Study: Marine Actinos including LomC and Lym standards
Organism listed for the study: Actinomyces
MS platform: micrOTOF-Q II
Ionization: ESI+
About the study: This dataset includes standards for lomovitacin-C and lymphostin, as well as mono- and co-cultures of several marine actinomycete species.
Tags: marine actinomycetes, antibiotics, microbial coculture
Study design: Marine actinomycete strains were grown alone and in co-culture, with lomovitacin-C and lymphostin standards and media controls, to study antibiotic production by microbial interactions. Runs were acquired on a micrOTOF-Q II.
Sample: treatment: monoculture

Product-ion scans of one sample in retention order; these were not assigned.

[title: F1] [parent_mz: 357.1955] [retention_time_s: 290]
#m/z, Abundance
87.044, 29
97.067, 24
99.080, 346
100.084, 19
102.091, 25
105.070, 13
109.098, 24
111.079, 11
113.060, 14
117.057, 21
137.099, 10
185.115, 16
201.124, 13
253.146, 999
254.149, 150
255.148, 17
271.157, 990
272.160, 143
273.159, 16
298.277, 63
339.182, 91
340.190, 14
END

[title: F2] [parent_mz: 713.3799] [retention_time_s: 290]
#m/z, Abundance
99.080, 45
201.125, 26
253.146, 545
254.149, 82
271.157, 999
272.160, 129
273.163, 12
298.278, 11
305.222, 17
339.182, 238
340.185, 39
401.240, 11
411.324, 13
END

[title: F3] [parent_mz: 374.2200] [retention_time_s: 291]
#m/z, Abundance
93.071, 49
102.094, 86
109.097, 40
112.038, 73
113.054, 63
121.094, 46
137.109, 70
184.101, 45
201.124, 131
202.127, 40
207.203, 57
211.068, 43
253.148, 694
254.148, 125
268.262, 103
269.220, 48
271.157, 999
272.164, 109
273.153, 49
319.222, 45
327.102, 43
339.184, 205
340.194, 89
367.192, 39
372.257, 76
END

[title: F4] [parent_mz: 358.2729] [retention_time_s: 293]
#m/z, Abundance
91.060, 61
95.082, 97
99.079, 459
100.036, 207
102.092, 351
105.096, 90
112.040, 76
123.095, 92
165.108, 73
177.101, 75
187.036, 61
187.100, 63
201.123, 584
219.141, 76
253.146, 758
254.158, 115
254.248, 196
255.161, 92
271.157, 999
272.162, 109
273.167, 99
274.169, 76
298.273, 558
299.059, 200
305.217, 374
306.215, 99
312.287, 80
313.199, 68
314.179, 118
315.186, 97
318.189, 73
319.218, 66
339.183, 71
340.186, 73
355.240, 71
356.284, 73
END

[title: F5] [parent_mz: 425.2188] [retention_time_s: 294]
#m/z, Abundance
87.051, 16
99.080, 98
105.065, 17
109.065, 234
110.073, 26
119.082, 15
121.102, 20
127.076, 174
137.057, 42
152.072, 17
185.119, 299
186.121, 16
207.100, 12
213.963, 16
215.162, 12
222.152, 10
225.148, 13
253.146, 999
254.151, 168
255.157, 29
275.166, 20
283.168, 11
293.174, 15
321.171, 42
325.169, 12
339.185, 103
340.180, 23
381.191, 24
399.219, 13
404.324, 40
408.809, 16
417.195, 16
423.333, 19
END

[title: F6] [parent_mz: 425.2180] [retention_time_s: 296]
#m/z, Abundance
99.081, 91
109.066, 334
110.063, 15
127.076, 184
128.082, 19
133.097, 12
135.116, 14
137.064, 40
160.921, 13
161.134, 11
185.119, 280
186.125, 39
201.128, 17
235.161, 13
252.072, 12
253.146, 999
254.147, 151
255.148, 36
293.180, 30
319.224, 18
321.173, 33
322.176, 16
339.181, 119
340.178, 36
381.190, 14
388.311, 14
399.200, 21
END

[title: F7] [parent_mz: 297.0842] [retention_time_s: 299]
#m/z, Abundance
91.048, 20
93.068, 19
95.085, 16
100.069, 15
119.088, 28
133.104, 22
169.107, 15
191.006, 22
207.038, 31
208.035, 16
210.006, 25
223.031, 44
225.044, 250
226.042, 46
227.026, 71
228.046, 18
229.010, 26
247.010, 28
248.989, 102
249.986, 20
250.248, 42
250.983, 19
262.257, 28
265.020, 330
266.023, 80
267.002, 667
268.002, 112
268.993, 98
269.997, 16
280.267, 123
281.054, 370
282.055, 66
283.031, 999
284.032, 243
285.025, 198
287.016, 23
END

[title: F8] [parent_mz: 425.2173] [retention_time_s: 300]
#m/z, Abundance
93.062, 11
97.064, 16
99.082, 63
109.066, 203
110.068, 30
127.076, 195
128.078, 17
137.059, 23
163.078, 10
177.086, 14
185.118, 384
186.122, 35
211.147, 11
253.146, 999
254.148, 123
255.157, 19
271.148, 16
293.176, 11
297.194, 18
321.176, 39
322.172, 17
335.237, 12
339.178, 114
340.184, 32
341.180, 10
363.171, 24
381.197, 18
417.206, 11
END

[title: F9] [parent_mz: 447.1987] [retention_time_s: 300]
#m/z, Abundance
93.068, 15
105.065, 15
107.087, 16
109.081, 11
127.077, 28
133.101, 16
139.061, 9
157.100, 10
185.122, 11
186.122, 11
191.140, 11
197.129, 12
205.143, 15
213.173, 14
223.116, 12
253.148, 117
254.159, 24
255.147, 18
293.139, 46
294.152, 12
339.180, 34
340.181, 25
361.171, 34
362.178, 10
371.287, 12
399.223, 11
401.166, 16
402.164, 11
403.226, 11
405.179, 16
419.176, 80
421.159, 14
437.181, 37
438.193, 16
445.314, 60
447.198, 999
END

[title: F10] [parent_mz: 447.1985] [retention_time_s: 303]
#m/z, Abundance
121.062, 23
127.073, 22
135.119, 26
145.105, 40
147.130, 17
149.123, 19
159.122, 24
185.129, 23
191.110, 18
201.148, 20
213.162, 23
241.187, 36
253.146, 183
254.156, 46
273.240, 20
293.136, 70
315.228, 23
339.180, 47
340.191, 19
361.162, 91
362.154, 30
367.300, 39
393.323, 18
395.137, 23
395.320, 19
401.167, 40
402.163, 18
405.180, 32
413.302, 18
419.185, 84
420.164, 17
437.184, 55
438.186, 37
444.302, 19
445.318, 58
447.200, 999
END

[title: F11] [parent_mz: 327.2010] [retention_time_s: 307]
#m/z, Abundance
91.053, 430
93.060, 49
105.066, 176
107.053, 72
109.029, 129
111.049, 179
112.050, 85
115.031, 49
121.073, 62
125.060, 80
131.084, 90
132.093, 80
135.064, 64
137.106, 86
141.116, 46
145.103, 80
153.056, 381
154.054, 75
164.110, 68
171.013, 130
177.088, 77
181.133, 77
182.126, 47
185.034, 52
191.110, 238
192.117, 57
195.105, 70
209.120, 999
210.121, 214
219.107, 59
225.037, 106
237.113, 205
238.120, 140
265.195, 65
325.246, 72
327.201, 108
END

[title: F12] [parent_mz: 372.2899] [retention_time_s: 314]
#m/z, Abundance
88.073, 53
95.085, 73
97.102, 27
100.040, 351
102.091, 931
103.093, 41
105.099, 58
109.101, 47
112.041, 124
122.099, 45
123.110, 26
130.047, 30
137.110, 107
138.094, 114
140.075, 50
154.088, 138
165.102, 154
166.093, 28
168.104, 97
170.086, 41
183.114, 56
184.101, 26
187.109, 73
201.126, 999
202.128, 86
267.145, 33
272.262, 34
283.132, 73
287.210, 26
303.241, 80
305.221, 749
306.225, 82
319.235, 50
340.325, 274
341.331, 50
357.345, 26
END

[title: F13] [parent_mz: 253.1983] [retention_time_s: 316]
#m/z, Abundance
91.049, 62
100.039, 365
102.092, 999
103.092, 52
104.112, 135
110.088, 56
111.092, 56
112.043, 110
114.099, 62
120.085, 94
128.095, 64
130.048, 51
137.108, 97
138.097, 101
140.069, 64
143.076, 101
156.101, 152
165.108, 92
168.098, 75
184.113, 90
195.132, 54
201.128, 168
206.196, 49
220.186, 195
221.190, 64
228.193, 47
END

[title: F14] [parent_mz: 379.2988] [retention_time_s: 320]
#m/z, Abundance
89.060, 49
91.050, 46
95.086, 77
100.039, 133
102.089, 484
109.109, 82
112.039, 83
122.100, 37
133.085, 171
137.106, 98
138.093, 205
140.075, 44
154.087, 149
163.121, 31
165.100, 153
166.088, 32
168.098, 37
170.082, 37
177.088, 44
184.093, 67
201.126, 779
202.128, 99
230.096, 35
239.152, 82
240.151, 43
244.198, 34
272.266, 77
284.135, 34
301.153, 34
319.237, 999
320.240, 132
340.324, 293
341.213, 141
341.320, 104
357.346, 34
359.221, 180
END

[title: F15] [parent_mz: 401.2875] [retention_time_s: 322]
#m/z, Abundance
95.083, 29
119.086, 35
141.075, 27
145.099, 25
147.112, 34
149.128, 30
211.144, 51
217.192, 26
249.203, 25
252.059, 54
253.137, 32
278.101, 24
283.115, 48
295.243, 41
296.298, 488
297.298, 109
299.062, 28
299.243, 38
303.161, 28
327.192, 40
357.260, 35
383.312, 25
393.258, 34
399.282, 29
401.285, 999
END

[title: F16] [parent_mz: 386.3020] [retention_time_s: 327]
#m/z, Abundance
95.088, 52
98.985, 68
100.041, 88
101.054, 53
102.093, 253
103.093, 64
119.114, 40
137.101, 56
154.092, 77
159.139, 42
167.055, 149
171.005, 82
177.087, 48
201.124, 309
202.120, 48
207.035, 65
223.067, 170
225.043, 999
226.039, 114
227.023, 90
229.111, 51
244.099, 52
283.028, 49
285.012, 51
285.178, 41
299.065, 309
300.062, 98
319.239, 206
342.221, 41
345.213, 44
354.344, 52
360.234, 90
361.230, 52
369.221, 56
381.210, 53
383.238, 41
END

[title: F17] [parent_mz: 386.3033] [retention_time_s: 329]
#m/z, Abundance
91.052, 78
100.042, 216
102.091, 722
103.095, 115
119.116, 71
137.118, 78
138.092, 143
167.061, 67
169.043, 58
201.125, 782
207.032, 140
209.023, 60
213.051, 61
223.065, 479
224.076, 85
225.045, 999
226.041, 137
227.026, 90
253.146, 134
266.998, 61
281.051, 147
282.057, 71
283.027, 121
285.009, 78
285.173, 162
299.066, 588
300.070, 88
319.239, 651
320.242, 146
326.309, 62
342.222, 69
354.343, 195
355.339, 66
360.234, 61
383.285, 108
384.285, 74
END

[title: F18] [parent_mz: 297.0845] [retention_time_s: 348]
#m/z, Abundance
91.055, 22
95.085, 48
107.090, 33
123.117, 21
169.040, 14
183.136, 21
191.005, 15
191.988, 24
192.981, 18
207.035, 73
209.016, 46
210.024, 20
223.027, 34
225.045, 236
226.050, 69
227.027, 61
228.027, 45
229.005, 22
229.993, 21
247.017, 19
248.991, 106
250.000, 32
250.980, 14
251.240, 20
265.023, 330
266.024, 35
267.001, 597
268.004, 174
268.999, 75
270.982, 23
275.149, 17
281.052, 312
282.054, 69
283.033, 999
284.032, 243
285.029, 149
END

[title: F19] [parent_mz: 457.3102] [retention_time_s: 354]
#m/z, Abundance
109.097, 123
121.068, 138
124.078, 109
133.087, 464
163.080, 138
177.114, 153
253.141, 201
282.275, 104
289.174, 490
303.229, 225
304.229, 105
333.191, 999
334.190, 140
369.232, 118
375.205, 110
377.220, 548
378.222, 160
399.281, 105
413.332, 120
419.225, 202
421.242, 107
421.340, 107
427.324, 142
439.340, 117
441.335, 105
453.791, 183
454.303, 202
455.342, 183
END

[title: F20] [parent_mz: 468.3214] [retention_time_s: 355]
#m/z, Abundance
93.068, 100
147.119, 95
165.099, 91
177.097, 108
253.154, 89
262.136, 100
283.196, 129
284.206, 115
289.177, 172
300.281, 108
301.276, 102
333.190, 199
340.199, 110
349.190, 174
355.191, 121
375.211, 110
377.226, 93
391.200, 119
393.193, 187
419.209, 89
422.282, 89
429.331, 140
451.336, 91
464.294, 157
465.287, 999
465.794, 471
466.293, 348
END

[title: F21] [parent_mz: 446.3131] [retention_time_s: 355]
#m/z, Abundance
89.061, 20
95.085, 21
105.065, 27
109.102, 26
121.097, 20
133.094, 47
159.113, 30
181.125, 20
183.107, 17
199.149, 15
241.200, 17
269.213, 15
277.104, 24
287.212, 24
289.165, 22
290.181, 15
301.279, 15
305.220, 17
333.187, 25
341.328, 15
343.324, 16
393.355, 30
411.368, 24
421.258, 33
425.342, 18
426.353, 17
427.356, 37
429.344, 15
443.331, 999
443.782, 120
444.335, 406
444.790, 29
END

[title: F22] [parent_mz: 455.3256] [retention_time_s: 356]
#m/z, Abundance
102.062, 43
109.068, 51
111.071, 31
119.084, 67
121.099, 47
123.126, 48
137.129, 34
153.940, 43
161.128, 54
177.096, 41
187.153, 43
189.165, 62
205.126, 33
229.140, 52
233.155, 46
253.147, 37
277.217, 42
289.160, 78
300.278, 38
315.183, 54
333.189, 74
340.278, 32
354.335, 34
377.220, 45
381.312, 63
383.305, 40
385.260, 34
407.315, 42
411.317, 68
418.332, 42
421.323, 51
427.257, 43
435.343, 35
437.335, 37
453.299, 999
453.799, 160
END

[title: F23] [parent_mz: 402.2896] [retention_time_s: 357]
#m/z, Abundance
89.060, 31
95.080, 17
133.092, 24
135.121, 25
149.123, 23
159.108, 24
174.071, 16
177.098, 15
189.043, 21
195.122, 16
203.169, 18
207.049, 43
214.032, 21
218.113, 20
223.083, 15
233.078, 30
245.156, 20
251.077, 33
251.180, 18
255.222, 20
271.127, 19
274.186, 24
277.098, 41
283.258, 21
321.118, 20
343.220, 17
369.275, 16
377.237, 46
377.737, 27
378.232, 19
385.206, 14
393.230, 38
399.304, 999
399.754, 203
400.310, 331
400.749, 33
END

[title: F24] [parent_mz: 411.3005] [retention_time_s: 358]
#m/z, Abundance
95.085, 298
107.077, 391
108.085, 213
111.113, 234
121.106, 162
123.109, 242
131.088, 225
133.091, 213
135.114, 306
137.126, 140
145.105, 276
147.114, 268
149.099, 247
157.098, 464
159.113, 281
161.133, 217
175.153, 276
177.186, 153
197.125, 204
204.067, 166
207.101, 162
211.151, 196
241.193, 196
252.187, 140
253.197, 315
259.236, 208
281.231, 200
285.229, 145
295.247, 174
333.175, 242
377.200, 217
383.399, 191
393.353, 999
394.336, 310
408.324, 289
409.262, 455
END

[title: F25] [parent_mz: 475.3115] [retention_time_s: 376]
#m/z, Abundance
95.082, 17
107.085, 17
111.117, 30
119.090, 19
121.101, 33
133.084, 16
153.091, 27
163.089, 19
187.145, 23
189.167, 32
191.179, 168
192.181, 21
209.196, 62
223.151, 17
243.211, 18
249.190, 87
250.191, 16
251.057, 25
253.155, 16
255.224, 19
284.292, 19
302.183, 17
305.091, 21
307.107, 18
308.109, 18
315.233, 17
361.150, 23
363.176, 25
395.322, 33
441.331, 18
454.400, 21
455.378, 21
472.299, 68
472.784, 17
473.336, 198
475.306, 999
END

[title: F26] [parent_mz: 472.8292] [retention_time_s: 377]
#m/z, Abundance
133.108, 159
135.110, 395
145.105, 246
153.094, 253
163.083, 152
171.119, 253
173.135, 156
179.114, 217
191.180, 999
205.098, 192
209.191, 264
219.172, 159
229.143, 217
249.183, 470
265.173, 152
266.287, 358
284.293, 214
300.250, 152
307.106, 185
315.232, 210
325.229, 148
347.251, 166
361.156, 297
377.202, 221
395.357, 148
409.339, 163
413.376, 395
418.358, 199
427.362, 326
428.352, 163
436.388, 148
437.360, 166
453.328, 250
454.399, 384
456.367, 192
469.331, 170
END

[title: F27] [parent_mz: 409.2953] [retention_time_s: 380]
#m/z, Abundance
111.121, 41
121.102, 32
133.086, 54
142.162, 44
145.107, 39
147.103, 51
181.107, 39
207.071, 45
213.164, 83
233.067, 99
237.161, 49
251.090, 38
253.082, 43
255.209, 41
277.096, 81
284.124, 53
287.274, 35
296.185, 40
297.210, 33
361.262, 31
365.146, 54
370.364, 33
384.238, 47
384.747, 65
391.349, 47
393.197, 33
393.359, 44
395.365, 130
400.742, 36
406.256, 999
406.759, 624
407.261, 181
407.761, 32
END

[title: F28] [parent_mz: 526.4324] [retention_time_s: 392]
#m/z, Abundance
133.088, 999
177.105, 176
196.090, 118
235.249, 195
245.238, 140
253.257, 321
267.002, 121
271.257, 192
281.246, 129
283.166, 214
289.169, 132
290.162, 113
305.215, 192
321.284, 170
327.210, 519
328.212, 159
333.185, 241
349.275, 167
350.275, 140
367.274, 365
377.217, 250
421.248, 170
463.264, 129
465.353, 187
482.366, 121
509.405, 253
510.440, 126
523.333, 768
523.595, 118
523.840, 420
524.342, 332
END

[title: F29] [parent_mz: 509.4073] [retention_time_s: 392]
#m/z, Abundance
88.083, 73
109.095, 135
133.086, 129
149.143, 57
254.177, 69
255.237, 999
256.234, 139
273.219, 51
285.175, 77
298.289, 55
341.088, 67
343.305, 49
345.187, 81
373.225, 53
504.856, 75
505.321, 135
506.340, 257
507.324, 115
END

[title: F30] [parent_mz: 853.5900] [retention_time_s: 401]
#m/z, Abundance
853.589, 999
END

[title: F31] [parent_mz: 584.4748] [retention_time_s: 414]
#m/z, Abundance
97.108, 506
107.084, 714
110.096, 467
133.085, 597
151.069, 493
177.086, 532
203.040, 506
209.087, 376
247.244, 480
254.267, 376
264.282, 324
282.278, 467
283.156, 740
304.266, 441
327.206, 999
341.006, 376
353.126, 480
359.043, 363
360.039, 337
545.595, 519
565.398, 337
581.266, 934
582.253, 909
END

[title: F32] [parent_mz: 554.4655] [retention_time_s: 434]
#m/z, Abundance
89.059, 186
97.100, 46
133.088, 455
177.111, 78
207.033, 84
223.067, 462
224.069, 124
225.046, 674
226.046, 130
227.034, 96
239.149, 52
267.000, 160
268.007, 57
268.984, 83
281.054, 220
282.055, 58
283.043, 64
283.181, 87
285.013, 680
286.010, 221
287.009, 96
299.065, 891
299.295, 105
300.065, 250
301.064, 136
303.027, 84
327.202, 241
328.203, 51
343.325, 57
355.071, 999
356.073, 406
357.070, 226
359.030, 104
371.100, 87
373.085, 50
537.441, 77
END

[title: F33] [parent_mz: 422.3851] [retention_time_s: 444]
#m/z, Abundance
95.089, 684
107.092, 397
109.101, 657
121.103, 890
123.123, 493
133.097, 410
145.115, 547
147.115, 944
150.129, 397
153.054, 383
159.108, 342
163.149, 383
164.126, 424
171.125, 520
175.141, 342
177.095, 712
178.084, 520
184.132, 424
185.139, 561
187.147, 657
211.126, 410
219.179, 630
225.160, 698
279.208, 342
281.224, 410
295.241, 479
305.256, 397
336.261, 424
338.279, 588
347.258, 370
365.318, 698
383.332, 520
402.335, 424
405.337, 657
407.334, 999
420.334, 356
END

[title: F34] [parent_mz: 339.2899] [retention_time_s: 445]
#m/z, Abundance
93.066, 17
109.098, 15
219.206, 23
279.266, 24
284.295, 78
339.289, 999
END

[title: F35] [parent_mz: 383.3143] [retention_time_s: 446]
#m/z, Abundance
95.082, 81
102.094, 87
212.239, 65
252.039, 49
338.327, 42
364.164, 35
366.298, 51
381.202, 52
381.311, 91
383.317, 999
END

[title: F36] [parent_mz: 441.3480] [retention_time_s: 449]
#m/z, Abundance
93.072, 13
95.084, 29
107.084, 38
109.105, 32
119.088, 21
121.104, 16
123.112, 22
133.105, 22
135.115, 41
147.123, 12
149.119, 15
159.120, 14
173.129, 13
175.120, 12
186.195, 11
197.112, 10
203.182, 26
213.165, 14
219.175, 15
252.268, 17
254.294, 13
259.208, 12
264.268, 20
269.226, 24
270.281, 19
282.281, 118
283.273, 50
287.238, 259
288.239, 75
300.290, 101
406.396, 11
423.357, 55
424.373, 18
425.357, 18
439.348, 46
441.349, 999
END

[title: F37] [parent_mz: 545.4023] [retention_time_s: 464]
#m/z, Abundance
177.090, 999
178.093, 74
191.104, 13
193.121, 25
207.101, 260
208.105, 24
223.130, 23
253.142, 130
254.146, 13
283.154, 67
284.157, 11
329.194, 81
330.196, 21
437.323, 19
543.416, 43
END

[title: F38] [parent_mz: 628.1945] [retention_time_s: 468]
#m/z, Abundance
163.075, 43
207.025, 79
223.066, 211
224.064, 82
225.045, 264
226.046, 64
227.028, 93
267.002, 117
267.998, 48
268.991, 82
281.055, 136
283.036, 36
285.010, 552
286.015, 125
287.013, 86
297.085, 40
299.065, 628
300.066, 140
301.062, 90
303.029, 55
304.016, 43
341.016, 95
342.022, 34
343.005, 34
355.069, 999
356.072, 323
357.068, 155
358.075, 60
359.029, 258
360.031, 126
361.031, 54
371.097, 59
373.088, 61
429.083, 55
430.092, 51
626.480, 50
END

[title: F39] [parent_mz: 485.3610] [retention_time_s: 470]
#m/z, Abundance
103.075, 70
110.103, 44
138.088, 189
151.075, 75
167.994, 76
169.988, 148
171.002, 51
174.159, 65
210.204, 71
213.147, 54
223.085, 56
227.126, 68
301.069, 66
369.337, 49
428.348, 46
443.356, 121
445.354, 59
451.301, 53
464.231, 65
465.337, 42
466.388, 134
467.360, 340
468.358, 90
481.349, 112
482.344, 66
483.361, 999
END

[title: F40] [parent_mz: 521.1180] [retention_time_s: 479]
#m/z, Abundance
167.057, 17
207.033, 113
208.034, 18
209.019, 31
223.066, 288
224.066, 66
225.045, 999
226.045, 204
227.033, 166
228.027, 23
229.017, 13
243.057, 12
267.005, 14
281.054, 159
282.054, 39
283.038, 54
284.039, 12
285.021, 10
299.064, 729
300.065, 179
301.062, 99
344.979, 20
359.030, 12
415.031, 13
END
